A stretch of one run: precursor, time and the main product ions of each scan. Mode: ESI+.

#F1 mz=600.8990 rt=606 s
Ion m/z	relative abundance
158.962	0.42
193.925	0.15
200.948	0.17
218.931	0.22
226.952	1.00
259.941	0.20
361.772	0.15
362.926	0.38
363.937	0.19
393.893	0.15
394.897	0.15
395.166	0.18
430.921	0.32
430.980	0.18
448.891	0.17
464.890	0.16
521.321	0.22
530.453	0.15

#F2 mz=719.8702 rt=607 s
Ion m/z	relative abundance
158.959	0.16
226.950	1.00
226.987	0.14
227.953	0.16
242.925	0.45
243.939	0.29
284.960	0.18
294.936	0.33
310.921	0.18
310.949	0.14
362.249	0.16
380.959	0.14
451.095	0.14
451.949	0.15
469.928	0.19
470.926	0.14
533.533	0.15
717.570	0.15

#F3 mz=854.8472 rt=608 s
Ion m/z	relative abundance
106.949	0.22
157.103	0.24
158.962	0.41
200.959	0.24
226.951	1.00
239.957	0.18
378.912	0.31
430.913	0.53
446.906	0.25
447.894	0.41
447.934	0.18
514.901	0.18
515.894	0.18
566.907	0.18
582.894	0.19
592.794	0.20
606.890	0.18
774.292	0.25

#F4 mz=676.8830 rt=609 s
Ion m/z	relative abundance
158.958	0.15
161.037	0.16
200.950	0.39
226.947	0.23
265.961	0.59
336.924	0.63
375.950	0.15
404.913	1.00
405.909	0.20
447.912	0.25
472.896	0.36
473.910	0.22
514.898	0.18
515.901	0.16
540.883	0.21
556.344	0.16
570.863	0.17
673.443	0.17

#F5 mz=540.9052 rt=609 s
Ion m/z	relative abundance
129.988	0.12
132.973	0.10
134.997	0.10
158.961	0.13
200.950	1.00
202.996	0.13
226.960	0.24
242.916	0.11
243.071	0.10
265.961	0.13
302.851	0.14
336.924	0.12
376.873	0.08
381.286	0.16
383.906	0.11
393.310	0.08
471.340	0.13
538.578	0.23

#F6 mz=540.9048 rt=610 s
Ion m/z	relative abundance
129.987	0.24
135.002	0.11
142.936	0.11
158.961	0.44
159.964	0.12
174.950	0.09
197.966	0.09
200.950	1.00
226.951	0.21
227.949	0.11
257.190	0.13
282.307	0.10
338.960	0.10
353.176	0.09
378.924	0.11
380.328	0.10
508.299	0.11
538.582	0.12

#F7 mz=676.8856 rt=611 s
Ion m/z	relative abundance
200.951	0.34
226.946	0.54
265.957	0.28
312.258	0.25
336.221	0.20
336.924	1.00
362.927	0.50
402.942	0.23
404.911	0.94
406.945	0.20
415.104	0.19
469.912	0.28
472.901	0.49
474.918	0.22
540.876	0.25
566.895	0.20
623.389	0.17
655.576	0.20

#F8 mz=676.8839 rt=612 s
Ion m/z	relative abundance
123.043	0.20
158.958	0.38
200.948	0.77
202.951	0.19
226.952	0.41
265.962	0.20
334.963	0.21
336.926	1.00
401.938	0.25
404.917	0.37
405.916	0.27
430.912	0.28
444.874	0.19
472.034	0.24
472.901	0.44
498.902	0.27
557.848	0.19
633.337	0.25

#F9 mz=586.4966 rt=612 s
Ion m/z	relative abundance
107.974	0.19
158.963	0.18
200.947	0.45
226.950	1.00
242.924	0.15
247.066	0.20
265.958	0.17
268.943	0.18
336.921	0.18
362.926	0.29
366.891	0.14
369.224	0.16
382.228	0.15
385.152	0.14
386.176	0.16
472.903	0.17
513.347	0.16
554.380	0.14

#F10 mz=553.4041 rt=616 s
Ion m/z	relative abundance
142.938	0.06
158.968	0.11
179.063	0.04
200.953	0.07
216.921	0.04
226.948	0.10
263.199	0.08
265.966	0.12
284.263	0.05
313.183	1.00
313.241	0.06
314.107	0.06
314.186	0.42
315.179	0.08
347.110	0.05
357.269	0.04
511.330	0.04
551.359	0.06

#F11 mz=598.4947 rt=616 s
Ion m/z	relative abundance
129.987	0.13
151.145	0.10
158.963	0.18
190.924	0.09
200.950	0.16
219.071	0.10
226.951	1.00
227.958	0.11
285.103	0.10
289.166	0.10
295.947	0.17
327.212	0.11
336.933	0.11
362.931	0.19
396.166	0.11
529.274	0.11
595.395	0.10
598.492	0.25

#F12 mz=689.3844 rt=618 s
Ion m/z	relative abundance
226.952	0.68
268.935	0.17
281.921	0.18
311.929	0.18
336.919	0.18
362.927	0.18
401.929	0.18
406.956	0.18
420.856	0.17
420.901	0.19
430.910	0.31
472.370	0.17
472.915	0.17
553.392	1.00
554.391	0.38
555.377	0.23
686.495	0.16
687.439	0.20

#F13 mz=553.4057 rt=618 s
Ion m/z	relative abundance
142.934	0.02
158.961	0.04
162.085	0.02
200.950	0.03
226.951	0.06
250.922	0.02
263.195	0.09
266.211	0.02
268.078	0.02
303.184	0.02
311.137	0.02
313.177	1.00
314.182	0.18
314.228	0.02
315.177	0.11
336.919	0.02
362.918	0.02
551.754	0.02

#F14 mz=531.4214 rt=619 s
Ion m/z	relative abundance
105.001	0.14
106.008	0.19
107.963	0.16
129.989	0.23
158.960	0.37
190.920	0.13
200.944	0.16
226.949	1.00
260.235	0.13
278.235	0.15
304.964	0.14
329.229	0.14
345.210	0.13
355.139	0.17
357.163	0.15
363.946	0.20
529.387	0.13
529.444	0.13

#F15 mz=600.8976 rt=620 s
Ion m/z	relative abundance
158.965	0.23
185.987	0.10
226.949	1.00
242.920	0.10
311.934	0.10
325.022	0.10
327.902	0.11
362.924	0.17
363.926	0.10
397.229	0.13
430.919	0.30
465.107	0.09
498.902	0.14
521.333	0.10
559.557	0.10
562.857	0.09
566.909	0.12
598.480	0.16

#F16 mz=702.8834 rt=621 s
Ion m/z	relative abundance
158.962	0.17
173.069	0.04
175.038	0.05
197.975	0.04
226.950	1.00
294.939	0.19
298.961	0.04
302.219	0.04
336.945	0.04
362.925	0.46
363.933	0.04
364.931	0.08
420.881	0.04
430.919	0.07
498.898	0.09
573.871	0.04
619.050	0.04
699.512	0.05

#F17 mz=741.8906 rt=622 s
Ion m/z	relative abundance
129.992	0.16
150.122	0.15
158.968	0.29
200.949	0.60
226.947	0.67
232.907	0.29
265.964	0.36
336.927	1.00
363.932	0.17
380.255	0.13
404.912	0.22
430.916	0.16
440.847	0.18
446.889	0.15
540.888	0.17
609.486	0.14
649.279	0.13
702.868	0.14

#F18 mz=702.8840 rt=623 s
Ion m/z	relative abundance
90.975	0.03
158.963	0.12
197.980	0.03
226.948	1.00
228.952	0.04
274.061	0.04
294.933	0.15
359.962	0.03
361.312	0.04
362.924	0.31
363.920	0.03
430.911	0.11
498.890	0.04
500.944	0.03
523.268	0.03
531.426	0.04
553.376	0.03
633.425	0.03

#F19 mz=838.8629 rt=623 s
Ion m/z	relative abundance
226.946	0.51
228.965	0.15
233.076	0.12
294.923	0.11
305.165	0.12
362.924	1.00
363.917	0.13
430.910	0.98
431.916	0.10
483.359	0.09
498.900	0.50
499.173	0.10
499.893	0.15
551.958	0.09
566.888	0.22
635.867	0.09
761.866	0.13
835.746	0.09

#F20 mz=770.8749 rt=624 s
Ion m/z	relative abundance
90.981	0.05
148.076	0.06
158.962	0.06
159.969	0.05
226.949	1.00
227.956	0.04
294.937	0.24
296.938	0.07
362.927	0.73
363.924	0.11
364.930	0.05
430.916	0.32
432.922	0.05
472.895	0.05
499.907	0.06
566.898	0.06
668.888	0.05
707.016	0.05

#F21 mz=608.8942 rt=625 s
Ion m/z	relative abundance
129.985	0.21
135.000	0.11
158.962	0.29
198.954	0.11
200.952	1.00
202.243	0.12
226.952	0.23
243.935	0.14
265.963	0.29
266.962	0.14
268.924	0.16
271.052	0.12
336.927	0.25
366.393	0.12
428.886	0.13
448.902	0.12
449.910	0.12
557.323	0.13

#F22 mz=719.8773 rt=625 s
Ion m/z	relative abundance
158.964	0.14
200.945	0.22
226.949	1.00
239.956	0.13
243.935	0.20
257.916	0.14
308.884	0.15
311.922	0.16
336.923	0.19
362.925	0.28
378.903	0.15
379.916	0.18
401.943	0.22
446.901	0.16
498.908	0.14
515.767	0.14
533.375	0.14
537.875	0.14

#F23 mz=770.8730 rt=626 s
Ion m/z	relative abundance
158.965	0.15
226.950	1.00
227.960	0.06
265.958	0.06
294.938	0.21
296.939	0.05
362.926	0.59
363.921	0.07
373.245	0.06
430.914	0.52
498.893	0.11
500.917	0.05
517.353	0.05
526.112	0.06
569.397	0.07
570.872	0.05
685.494	0.06
769.345	0.06

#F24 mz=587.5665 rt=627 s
Ion m/z	relative abundance
95.083	0.38
129.987	0.30
135.001	0.30
158.962	0.57
200.951	0.94
216.917	0.31
226.950	1.00
242.928	0.32
244.839	0.39
259.130	0.29
264.935	0.31
265.960	0.36
332.229	0.39
336.935	0.28
349.229	0.28
362.925	0.39
385.170	0.32
585.386	0.30

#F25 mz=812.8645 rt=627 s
Ion m/z	relative abundance
226.952	1.00
244.929	0.20
249.165	0.18
310.918	0.21
401.953	0.20
404.930	0.22
430.916	0.30
472.910	0.34
537.918	0.33
540.898	0.26
541.901	0.31
542.934	0.20
566.898	0.20
608.871	0.36
678.899	0.19
692.852	0.19
714.831	0.17
722.498	0.19

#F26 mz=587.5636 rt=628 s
Ion m/z	relative abundance
128.949	0.33
129.991	0.46
144.930	0.32
158.961	0.92
213.133	0.33
226.948	1.00
243.936	0.30
264.932	0.34
265.175	0.37
336.919	0.29
347.145	0.30
351.206	0.39
361.314	0.44
366.905	0.63
448.061	0.42
488.808	0.32
516.845	0.30
584.422	0.30

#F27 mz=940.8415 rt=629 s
Ion m/z	relative abundance
226.948	1.00
227.000	0.15
265.946	0.15
270.975	0.15
294.936	0.44
362.923	0.23
364.271	0.16
428.191	0.22
430.910	0.30
505.864	0.20
600.895	0.16
634.653	0.17
634.885	0.15
673.902	0.19
692.818	0.19
770.852	0.17
873.432	0.16
930.846	0.16

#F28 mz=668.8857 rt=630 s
Ion m/z	relative abundance
158.966	0.37
226.951	1.00
265.959	0.10
349.268	0.11
362.918	0.29
363.925	0.19
396.897	0.12
430.910	0.29
465.215	0.13
467.859	0.10
485.995	0.10
498.897	0.20
566.888	0.15
570.846	0.11
624.832	0.12
632.858	0.10
634.891	0.26
635.865	0.13

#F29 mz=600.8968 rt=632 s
Ion m/z	relative abundance
158.980	0.42
170.889	0.18
226.971	1.00
228.974	0.18
325.091	0.14
332.961	0.18
362.961	0.70
363.969	0.14
364.980	0.16
393.948	0.18
420.941	0.19
430.954	0.32
431.956	0.20
437.234	0.20
444.446	0.14
533.125	0.16
570.937	0.20
584.898	0.16

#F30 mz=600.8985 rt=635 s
Ion m/z	relative abundance
158.968	0.50
160.968	0.12
200.957	0.26
207.139	0.17
226.957	1.00
227.964	0.12
247.933	0.14
265.965	0.13
294.942	0.14
320.870	0.15
325.213	0.14
326.039	0.15
329.245	0.15
330.252	0.20
362.940	0.13
399.149	0.14
430.922	0.26
535.510	0.12

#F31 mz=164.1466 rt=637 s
Ion m/z	relative abundance
103.052	0.06
106.063	0.09
107.082	0.07
108.076	0.09
119.065	0.06
120.081	0.23
121.090	0.09
122.098	0.08
134.095	0.28
135.103	1.00
136.107	0.17
147.090	0.08
148.091	0.08
148.112	0.14
149.118	0.42
150.122	0.04

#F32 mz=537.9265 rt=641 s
Ion m/z	relative abundance
129.989	0.36
136.115	0.18
158.964	0.25
173.075	0.12
190.971	0.15
197.972	0.18
198.980	0.13
200.951	1.00
226.949	0.30
243.943	0.13
251.056	0.18
262.253	0.13
265.961	0.22
282.303	0.15
298.914	0.14
378.907	0.12
477.313	0.12
495.351	0.13

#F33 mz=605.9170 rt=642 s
Ion m/z	relative abundance
52.894	0.13
129.987	0.27
130.987	0.13
158.965	0.13
163.106	0.15
200.951	1.00
201.964	0.13
202.952	0.13
209.119	0.16
226.952	0.82
242.924	0.13
265.961	0.43
268.960	0.17
324.184	0.16
453.109	0.12
580.326	0.13
602.511	0.14
603.513	0.17

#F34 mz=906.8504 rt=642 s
Ion m/z	relative abundance
158.960	0.14
190.166	0.12
200.950	0.13
226.951	0.84
294.942	0.27
362.922	0.79
430.915	1.00
431.910	0.13
431.947	0.12
432.932	0.14
443.921	0.12
498.900	0.67
566.893	0.51
567.003	0.13
568.919	0.15
634.878	0.29
634.959	0.12
838.843	0.12

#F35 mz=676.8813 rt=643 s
Ion m/z	relative abundance
158.961	0.17
175.938	0.16
200.951	0.15
226.950	0.51
227.953	0.15
265.957	0.15
266.002	0.17
294.937	0.20
336.927	0.62
401.928	0.29
404.916	1.00
405.175	0.17
430.907	0.15
472.901	0.29
473.906	0.17
474.946	0.31
489.315	0.16
515.891	0.17

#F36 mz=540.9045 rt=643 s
Ion m/z	relative abundance
129.988	0.12
134.018	0.12
158.962	0.21
171.977	0.12
174.952	0.14
197.972	0.12
200.952	1.00
201.952	0.10
202.958	0.12
226.957	0.14
252.882	0.14
265.962	0.37
301.307	0.14
321.171	0.10
337.169	0.16
341.175	0.11
407.297	0.15
538.592	0.10

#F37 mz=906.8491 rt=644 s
Ion m/z	relative abundance
158.962	0.06
226.949	0.40
227.949	0.06
294.938	0.06
362.926	0.46
430.914	1.00
431.923	0.08
498.903	0.43
499.905	0.09
566.884	0.17
597.333	0.08
634.861	0.08
634.874	0.09
693.866	0.07
702.867	0.10
704.412	0.07
772.886	0.06
839.847	0.07

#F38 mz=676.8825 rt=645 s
Ion m/z	relative abundance
200.947	0.26
226.951	0.41
227.958	0.14
265.961	0.40
268.933	0.15
303.224	0.15
307.191	0.14
310.917	0.18
336.925	1.00
337.925	0.25
401.940	0.26
402.956	0.15
404.911	0.91
413.247	0.14
469.937	0.16
472.901	0.41
579.885	0.23
674.408	0.19

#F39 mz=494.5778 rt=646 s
Ion m/z	relative abundance
90.975	0.84
134.999	0.51
150.023	0.63
198.077	0.71
200.947	0.78
226.951	0.76
243.290	0.69
243.943	0.62
262.859	0.74
263.118	0.75
266.167	0.76
280.063	0.76
291.110	1.00
294.947	0.81
337.816	0.57
358.163	0.53
385.228	0.56
441.208	0.60

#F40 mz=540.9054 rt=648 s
Ion m/z	relative abundance
123.044	0.10
129.987	0.18
158.962	0.09
174.958	0.13
176.936	0.11
200.952	1.00
202.958	0.19
226.948	0.17
238.113	0.09
265.964	0.09
270.973	0.09
271.996	0.09
294.955	0.11
310.926	0.09
336.933	0.09
538.586	0.09
538.623	0.11
539.256	0.12

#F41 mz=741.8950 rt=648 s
Ion m/z	relative abundance
158.173	0.18
158.960	0.18
181.079	0.18
197.988	0.18
200.948	0.31
226.952	1.00
242.938	0.20
261.164	0.19
265.961	0.66
268.945	0.30
294.936	0.33
336.927	0.42
401.971	0.19
402.949	0.18
404.924	0.25
472.894	0.33
488.868	0.20
540.912	0.21

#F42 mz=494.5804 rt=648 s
Ion m/z	relative abundance
135.011	0.41
158.968	0.51
203.106	0.46
216.925	0.32
226.955	1.00
242.845	0.53
243.931	0.58
247.043	0.75
255.018	0.28
255.291	0.40
275.232	0.51
318.790	0.35
360.179	0.31
381.314	0.36
382.306	0.34
449.332	0.45
489.727	0.27
492.532	0.36

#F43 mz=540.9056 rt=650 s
Ion m/z	relative abundance
90.977	0.16
158.964	0.30
200.874	0.19
200.951	1.00
203.032	0.17
226.951	0.25
243.953	0.18
252.880	0.17
263.261	0.16
265.961	0.16
335.178	0.15
336.938	0.14
378.990	0.15
407.154	0.18
413.188	0.17
495.327	0.14
538.401	0.15
538.589	0.28

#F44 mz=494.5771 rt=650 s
Ion m/z	relative abundance
134.999	0.59
158.963	1.00
159.973	0.61
161.100	0.27
184.893	0.35
242.277	0.39
270.308	0.41
315.229	0.41
343.161	0.42
350.936	0.47
357.242	0.52
425.279	0.48
446.094	0.28
492.311	0.57
492.536	0.57
492.686	0.45

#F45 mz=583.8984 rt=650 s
Ion m/z	relative abundance
106.951	0.23
107.969	0.14
129.987	0.20
158.965	0.17
174.937	0.15
176.933	0.19
200.955	0.29
217.122	0.17
226.951	1.00
227.954	0.15
242.966	0.17
243.942	0.34
246.950	0.17
269.942	0.21
311.913	0.16
368.903	0.15
401.932	0.18
521.587	0.16

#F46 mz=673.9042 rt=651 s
Ion m/z	relative abundance
149.023	0.15
158.962	0.19
200.952	1.00
226.952	0.59
227.039	0.14
264.923	0.16
265.966	0.63
336.929	0.38
361.119	0.15
362.935	0.25
368.868	0.15
404.917	0.16
437.188	0.15
499.895	0.14
630.366	0.14
632.191	0.19
670.928	0.14
670.964	0.18

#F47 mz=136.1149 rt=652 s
Ion m/z	relative abundance
91.038	0.05
91.053	0.05
93.043	0.04
93.072	0.06
94.065	0.05
95.085	0.06
103.054	0.04
105.056	0.05
106.065	0.27
107.925	0.03
108.080	0.04
118.068	0.06
120.081	0.56
121.088	1.00
122.093	0.19
123.097	0.05
132.080	0.04
134.096	0.23

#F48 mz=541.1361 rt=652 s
Ion m/z	relative abundance
90.981	0.10
158.965	0.17
195.086	0.10
200.950	1.00
226.954	0.27
243.936	0.11
261.149	0.14
265.965	0.10
266.967	0.09
267.039	0.10
298.916	0.09
311.947	0.09
320.953	0.14
337.031	0.12
453.284	0.11
521.576	0.13
538.589	0.09
539.319	0.12

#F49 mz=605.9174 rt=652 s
Ion m/z	relative abundance
135.038	0.16
158.963	0.22
183.087	0.18
195.086	0.17
197.979	0.18
200.951	0.91
206.990	0.16
226.947	0.51
227.954	0.16
265.962	1.00
268.941	0.18
273.985	0.17
337.169	0.20
361.126	0.18
439.209	0.21
473.916	0.19
530.417	0.16
530.802	0.16

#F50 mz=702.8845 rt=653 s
Ion m/z	relative abundance
158.963	0.17
200.949	0.03
226.951	1.00
227.951	0.05
228.955	0.03
242.924	0.04
244.962	0.03
289.154	0.03
294.936	0.16
322.116	0.03
362.928	0.33
363.931	0.03
364.928	0.04
430.919	0.10
431.901	0.03
498.908	0.04
505.188	0.03
635.399	0.03

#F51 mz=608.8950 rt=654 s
Ion m/z	relative abundance
130.989	0.21
158.961	0.17
200.950	1.00
226.948	0.35
227.952	0.17
228.949	0.21
265.958	0.45
266.964	0.20
270.976	0.18
294.943	0.24
336.927	0.97
337.867	0.20
401.937	0.19
404.916	0.76
407.003	0.24
447.897	0.18
472.900	0.36
606.900	0.23

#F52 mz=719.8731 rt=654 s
Ion m/z	relative abundance
129.989	0.13
174.953	0.13
200.953	0.13
226.950	1.00
242.920	0.13
243.945	0.12
244.929	0.19
265.949	0.12
294.937	0.11
310.928	0.15
311.922	0.13
336.923	0.13
448.920	0.16
472.823	0.11
530.857	0.12
602.818	0.12
608.914	0.13
655.476	0.13

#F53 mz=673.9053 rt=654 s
Ion m/z	relative abundance
135.005	0.15
142.941	0.17
154.999	0.17
158.961	0.25
197.978	0.15
200.951	0.63
226.950	0.93
243.948	0.15
265.959	1.00
294.932	0.18
336.924	0.49
349.931	0.15
362.918	0.22
401.940	0.16
404.914	0.32
422.899	0.17
496.871	0.16
539.359	0.19

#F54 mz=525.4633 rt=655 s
Ion m/z	relative abundance
107.967	0.66
142.934	0.52
158.957	0.76
216.920	1.00
226.951	0.73
252.874	0.70
276.932	0.78
280.074	0.55
295.054	0.66
346.172	0.55
387.178	0.51
388.173	0.57
391.171	0.54
472.825	0.55
476.346	0.52
480.516	0.59
487.359	0.52
513.283	0.53

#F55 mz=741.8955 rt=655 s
Ion m/z	relative abundance
158.963	0.30
159.964	0.20
200.951	0.40
226.917	0.24
226.951	0.58
228.972	0.21
265.958	1.00
266.952	0.35
336.926	0.81
337.911	0.21
350.105	0.19
362.924	0.38
401.945	0.30
404.911	0.32
430.912	0.30
431.920	0.21
472.900	0.38
537.127	0.20

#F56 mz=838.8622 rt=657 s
Ion m/z	relative abundance
158.960	0.09
226.948	0.88
227.958	0.13
294.935	0.16
362.925	0.95
363.926	0.12
430.911	1.00
431.913	0.12
432.933	0.07
487.319	0.07
498.899	0.36
534.426	0.10
566.890	0.16
634.874	0.12
658.519	0.08
702.858	0.12
769.632	0.09
770.870	0.07

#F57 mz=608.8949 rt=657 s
Ion m/z	relative abundance
107.963	0.15
123.113	0.19
130.988	0.13
158.962	0.12
159.968	0.17
174.935	0.13
200.952	1.00
226.949	0.70
242.918	0.14
265.955	0.20
311.923	0.13
324.325	0.12
329.247	0.15
336.920	0.44
340.133	0.14
362.929	0.14
367.192	0.13
473.262	0.12

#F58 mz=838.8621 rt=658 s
Ion m/z	relative abundance
142.938	0.06
158.961	0.05
163.001	0.05
226.949	0.62
228.954	0.06
294.935	0.23
362.923	0.66
363.924	0.05
369.874	0.04
427.950	0.05
430.914	1.00
431.917	0.09
432.924	0.06
498.902	0.22
499.907	0.05
566.886	0.09
634.880	0.08
770.840	0.07

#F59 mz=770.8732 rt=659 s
Ion m/z	relative abundance
158.962	0.17
200.946	0.05
226.948	1.00
227.952	0.06
265.962	0.05
294.936	0.17
295.971	0.05
362.924	0.84
363.924	0.09
430.910	0.46
432.909	0.05
498.899	0.08
566.889	0.10
568.902	0.04
587.850	0.04
594.824	0.04
632.446	0.05
701.449	0.05

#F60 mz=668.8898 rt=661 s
Ion m/z	relative abundance
158.961	0.56
226.951	1.00
226.992	0.18
228.956	0.20
294.933	0.29
337.175	0.17
362.926	0.76
430.913	0.29
431.926	0.16
432.467	0.17
459.169	0.22
462.202	0.18
498.901	0.21
514.101	0.18
634.865	0.51
647.794	0.26
665.560	0.29
666.563	0.56

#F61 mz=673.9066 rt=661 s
Ion m/z	relative abundance
90.975	0.17
129.987	0.28
130.968	0.16
158.964	0.21
180.072	0.15
197.969	0.25
198.984	0.20
200.951	1.00
226.948	0.81
265.961	0.85
268.937	0.24
284.918	0.17
336.922	0.40
358.248	0.22
394.888	0.14
443.831	0.15
488.886	0.15
553.350	0.13

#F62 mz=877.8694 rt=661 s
Ion m/z	relative abundance
158.960	0.38
226.947	1.00
265.956	0.36
336.928	0.38
362.926	0.26
401.931	0.32
430.918	0.52
431.928	0.21
469.917	0.22
470.947	0.18
472.902	0.67
473.913	0.20
493.115	0.18
537.914	0.25
566.901	0.18
605.921	0.19
702.871	0.17
875.708	0.23

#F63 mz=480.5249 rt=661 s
Ion m/z	relative abundance
114.086	0.49
150.122	0.97
195.777	0.95
200.196	0.98
200.949	0.63
226.953	0.93
332.187	0.47
343.143	0.77
350.955	0.77
362.953	1.00
411.399	0.75
446.771	0.35
449.294	0.65
476.959	0.44

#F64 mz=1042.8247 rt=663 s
Ion m/z	relative abundance
132.998	0.19
158.977	0.28
226.972	0.67
293.200	0.19
294.957	0.14
295.970	0.15
362.964	0.58
430.958	1.00
498.947	0.70
499.985	0.15
566.944	0.58
567.956	0.20
634.946	0.61
638.933	0.14
702.928	0.73
703.049	0.15
703.934	0.22
770.924	0.42

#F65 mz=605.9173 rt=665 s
Ion m/z	relative abundance
158.962	0.19
197.970	0.14
198.957	0.12
200.952	1.00
226.950	0.57
228.952	0.15
243.933	0.12
265.958	0.26
267.965	0.15
331.926	0.14
333.001	0.16
336.922	0.15
337.932	0.15
366.896	0.13
401.944	0.14
469.923	0.12
557.343	0.15
604.383	0.13

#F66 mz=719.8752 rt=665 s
Ion m/z	relative abundance
158.962	0.21
216.930	0.11
226.951	1.00
228.022	0.11
242.924	0.11
243.940	0.25
265.959	0.17
311.927	0.12
362.933	0.39
379.921	0.10
404.916	0.18
430.907	0.10
443.933	0.10
447.904	0.16
582.398	0.10
589.451	0.10
600.870	0.13
666.832	0.09

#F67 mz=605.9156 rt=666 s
Ion m/z	relative abundance
129.985	0.23
137.053	0.12
158.964	0.20
197.970	0.13
200.950	1.00
226.949	0.48
242.934	0.14
243.946	0.11
265.964	0.42
298.921	0.16
299.000	0.15
302.223	0.16
329.234	0.12
336.919	0.17
393.285	0.12
436.891	0.12
440.196	0.12
491.161	0.18

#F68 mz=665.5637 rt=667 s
Ion m/z	relative abundance
158.965	0.18
197.973	0.23
218.916	0.12
226.950	1.00
260.120	0.13
284.963	0.13
294.937	0.22
362.927	0.42
366.889	0.10
394.905	0.13
426.866	0.12
430.917	0.21
430.923	0.20
472.892	0.11
488.861	0.10
498.902	0.11
551.430	0.10
595.370	0.12

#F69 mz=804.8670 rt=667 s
Ion m/z	relative abundance
120.981	0.19
150.127	0.14
158.967	0.15
226.952	1.00
227.950	0.30
362.925	0.38
430.914	0.33
498.905	0.33
540.894	0.14
566.900	0.33
568.932	0.19
626.834	0.14
634.879	0.30
638.428	0.14
693.430	0.16
702.854	0.20
770.839	0.17
801.699	0.16

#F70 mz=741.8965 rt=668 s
Ion m/z	relative abundance
158.960	0.29
200.950	0.34
201.955	0.17
226.953	1.00
242.914	0.17
265.960	0.63
283.969	0.18
296.928	0.17
336.926	0.18
362.923	0.29
369.072	0.18
401.930	0.16
404.906	0.26
430.929	0.18
472.907	0.25
540.905	0.17
566.898	0.18
574.166	0.21

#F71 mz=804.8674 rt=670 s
Ion m/z	relative abundance
158.956	0.16
226.949	1.00
227.952	0.14
242.929	0.15
244.958	0.15
294.942	0.28
362.923	0.22
405.076	0.15
430.910	0.62
431.911	0.16
472.998	0.19
498.898	0.24
499.898	0.17
566.882	0.17
567.896	0.16
634.854	0.14
702.869	0.19
770.865	0.27

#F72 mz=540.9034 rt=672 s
Ion m/z	relative abundance
129.981	0.22
129.999	0.13
130.993	0.17
135.002	0.15
158.960	0.17
159.965	0.12
160.969	0.13
197.961	0.17
200.950	1.00
201.951	0.36
226.948	0.14
228.957	0.17
265.960	0.24
271.003	0.13
282.280	0.21
354.164	0.15
356.922	0.12
362.926	0.14

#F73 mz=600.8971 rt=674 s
Ion m/z	relative abundance
90.977	0.09
158.963	0.34
226.947	1.00
263.119	0.10
294.949	0.10
311.927	0.10
312.954	0.09
336.920	0.14
362.924	0.12
372.950	0.09
382.878	0.09
430.914	0.53
432.921	0.12
448.151	0.12
489.127	0.09
498.898	0.18
561.382	0.17
598.513	0.12

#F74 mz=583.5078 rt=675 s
Ion m/z	relative abundance
158.963	0.24
159.964	0.21
181.082	0.20
201.948	0.26
218.932	0.27
226.949	1.00
229.140	0.23
236.936	0.27
242.928	0.36
265.128	0.24
266.965	0.27
296.152	0.24
303.153	0.24
324.935	0.22
330.248	0.21
401.930	0.21
580.524	0.23
581.386	0.24

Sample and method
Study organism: Scleractinia
MS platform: maXis
Preparation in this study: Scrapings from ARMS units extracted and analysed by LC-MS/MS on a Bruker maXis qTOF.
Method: maXis qTOF LC-MS
Material: ARMS unit scrapings
Setting: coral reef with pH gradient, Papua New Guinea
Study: Papua New Guinea pH gradient ARMS
Keywords: marine, coral, ARMS
Accession: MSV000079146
